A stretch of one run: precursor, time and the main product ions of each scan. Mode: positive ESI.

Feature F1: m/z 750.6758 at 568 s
88.1126|0.22 / 451.3768|0.02 / 453.3935|0.03 /
463.3787|0.01 / 477.3945|0.03 / 479.4098|0.02 /
491.4094|0.01 / 493.4250|0.01 / 505.4270|0.01 /
549.4865|0.05 / 561.4916|0.01 / 563.5021|0.01 /
575.5024|0.02 / 750.6738|1.00

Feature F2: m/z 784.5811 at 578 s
184.0729|0.15 / 264.2682|0.05 / 502.4967|0.03 /
725.5059|0.01 / 769.6334|0.01 / 782.0585|0.01 /
784.5856|1.00

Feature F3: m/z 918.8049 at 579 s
572.4786|0.10 / 596.4703|0.09 / 597.4888|0.14 /
598.4901|0.18 / 599.5006|0.33 / 601.5241|0.11 /
603.5354|0.19 / 604.5395|0.12 / 605.5512|0.24 /
617.5123|0.13 / 618.5161|0.11 / 619.5268|0.29 /
622.4896|0.08 / 623.4940|0.13 / 883.7747|0.56 /
901.7225|0.15 / 901.7801|0.20 / 918.8047|1.00

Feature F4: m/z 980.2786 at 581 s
221.0804|0.04 / 281.0500|0.10 / 299.0592|0.02 /
341.0129|0.04 / 355.0696|0.08 / 415.0351|0.03 /
429.0893|0.15 / 503.1075|0.14 / 619.4563|0.02 /
637.4752|0.02 / 822.6738|0.04 / 895.5668|0.02 /
898.7076|0.02 / 921.6887|0.04 / 921.7543|0.31 /
945.7982|0.02 / 963.2466|0.04 / 980.2781|1.00

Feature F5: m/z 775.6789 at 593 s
183.1756|0.01 / 184.0730|0.05 / 313.2731|0.01 /
445.1962|0.01 / 445.4078|0.01 / 493.4246|0.05 /
495.4416|0.16 / 519.4402|0.12 / 521.4543|0.02 /
547.4795|0.04 / 575.4994|0.06 / 575.5158|0.01 /
577.5098|0.04 / 603.5351|0.04 / 715.4541|0.02 /
757.5338|0.02 / 757.6701|0.08 / 775.6794|1.00

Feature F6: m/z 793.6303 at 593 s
492.4131|0.07 / 493.4246|0.21 / 494.4287|0.35 /
495.4409|0.61 / 496.4446|1.00 / 519.4410|0.45 /
520.4445|0.91 / 521.4562|0.09 / 522.4599|0.21 /
547.4723|0.19 / 548.4755|0.49 / 550.4903|0.12 /
575.5038|0.27 / 576.5074|0.95 / 577.5181|0.06 /
578.5222|0.16 / 604.5385|0.16 / 776.6824|0.05

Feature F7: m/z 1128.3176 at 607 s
221.0826|0.03 / 281.0514|0.03 / 295.1022|0.02 /
299.0610|0.01 / 341.0184|0.02 / 355.0694|0.11 /
369.1248|0.01 / 415.0381|0.01 / 429.0895|0.12 /
503.1064|0.04 / 575.5067|0.01 / 577.1287|0.02 /
599.5018|0.01 / 651.1463|0.01 / 879.7408|0.05 /
1111.2922|0.03 / 1124.6537|0.01 / 1128.3190|1.00

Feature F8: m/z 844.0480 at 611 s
184.0731|0.37 / 261.2204|0.24 / 313.2706|0.34 /
523.4705|0.39 / 545.4835|0.49 / 547.4690|0.83 /
549.4814|0.60 / 551.4952|0.24 / 551.5094|0.20 /
571.4694|1.00 / 573.4835|0.89 / 575.5040|0.47 /
577.5193|0.62 / 599.5022|0.60 / 601.5281|0.37 /
811.7182|0.27 / 827.7180|0.57 / 829.7208|0.79

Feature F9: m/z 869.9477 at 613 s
264.2685|0.63 / 265.2713|0.61 / 287.2397|0.24 /
313.2731|0.37 / 337.2760|0.27 / 523.4714|0.55 /
549.4889|0.55 / 551.5033|0.63 / 573.4836|0.60 /
575.5062|0.88 / 577.5144|0.29 / 588.5963|0.26 /
589.6056|0.42 / 597.4896|1.00 / 599.4995|0.49 /
603.5318|0.25 / 851.7428|0.24 / 853.7260|0.74

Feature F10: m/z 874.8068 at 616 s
261.2212|0.05 / 262.2249|0.05 / 263.2354|0.05 /
573.4873|0.11 / 574.4917|0.34 / 575.4991|0.63 /
576.5075|0.83 / 577.5119|1.00 / 578.5231|0.43 /
579.5266|0.45 / 599.5040|0.19 / 600.5080|0.72 /
601.5118|0.92 / 602.5228|0.13 / 603.5263|0.17 /
839.7409|0.10 / 857.7526|0.69

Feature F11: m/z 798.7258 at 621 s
184.0715|0.05 / 211.2035|0.04 / 495.4449|0.11 /
496.4456|0.12 / 497.4489|0.17 / 523.4700|0.30 /
524.4749|0.84 / 525.4774|1.00 / 551.4999|0.15 /
552.5076|0.38 / 553.5082|0.57 / 580.5373|0.12 /
581.5402|0.20 / 780.5535|0.04 / 796.1567|0.04

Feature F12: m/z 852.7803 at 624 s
550.4876|0.04 / 551.4938|0.05 / 552.5007|0.11 /
553.5073|0.13 / 554.5123|0.08 / 555.5173|0.07 /
575.5087|0.01 / 576.5078|0.06 / 577.5109|0.16 /
578.5143|0.21 / 579.5189|0.18 / 580.5272|0.05 /
581.5345|0.03 / 597.4913|0.01 / 606.5468|0.02 /
607.5455|0.01 / 835.7607|0.01 / 852.7826|1.00

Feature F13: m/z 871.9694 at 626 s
263.2336|0.09 / 264.2671|0.13 / 313.2744|0.12 /
551.5024|0.17 / 571.4731|0.14 / 573.4877|0.33 /
575.5053|1.00 / 577.5169|0.19 / 589.5206|0.09 /
590.5272|0.16 / 591.5468|0.10 / 599.5023|0.95 /
601.5200|0.24 / 603.5342|0.17 / 614.6116|0.14 /
615.6354|0.14 / 855.7451|0.37 / 868.7465|0.32

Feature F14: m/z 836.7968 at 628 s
537.4871|0.73 / 549.4869|0.17 / 551.5029|0.21 /
563.5032|1.00 / 565.5184|0.08 / 577.5187|0.56 /
591.5338|0.10

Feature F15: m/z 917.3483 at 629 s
611.8772|0.07 / 612.8856|0.78 / 613.8915|0.45 /
614.8942|0.04 / 905.7552|0.05 / 917.3466|1.00

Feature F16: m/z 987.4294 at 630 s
88.1117|0.16 / 829.7187|0.16 / 882.8575|0.04 /
905.7552|1.00 / 927.7275|0.05 / 929.7556|0.27 /
958.7931|0.48 / 987.4208|0.36

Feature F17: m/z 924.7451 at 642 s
577.5243|0.01 / 601.5198|0.02 / 603.5359|0.05 /
623.5004|0.02 / 625.5161|0.05 / 627.5336|0.02 /
907.7748|0.32 / 924.7562|1.00

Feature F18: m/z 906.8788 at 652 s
577.5182|0.24 / 603.5349|0.18 / 604.5381|0.59 /
605.5444|0.90 / 606.5539|0.75 / 607.5582|1.00 /
608.5684|0.12 / 609.5723|0.12 / 632.5695|0.06 /
633.5793|0.23 / 889.8114|0.05

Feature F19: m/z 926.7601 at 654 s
253.2519|0.11 / 565.5250|0.05 / 579.5339|1.00 /
605.5521|0.09 / 627.5366|0.10 / 653.5504|0.06 /
657.5010|0.05 / 740.5881|0.05 / 838.6300|0.15 /
908.7037|0.10 / 909.7963|0.05

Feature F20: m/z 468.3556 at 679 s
159.0403|0.04 / 188.0427|0.08 / 189.0509|0.05 /
202.0591|0.30 / 257.1147|0.05 / 327.1943|0.01 /
355.2242|0.02 / 397.2678|0.02 / 411.3325|0.03 /
425.3390|0.25 / 453.3371|0.03 / 468.3571|1.00

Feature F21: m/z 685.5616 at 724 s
317.2083|0.10 / 685.5527|1.00

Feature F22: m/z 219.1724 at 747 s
54.9877|0.04 / 98.9754|1.00 / 116.9851|0.04 /
158.9954|0.07 / 159.0319|0.34 / 177.0425|0.08 /
203.1421|0.06 / 219.1739|0.22

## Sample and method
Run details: run type: pooled QC
Data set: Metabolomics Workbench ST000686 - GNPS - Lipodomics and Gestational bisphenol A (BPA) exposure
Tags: Metabolomics Workbench, ST000686, MS analysis
Accession: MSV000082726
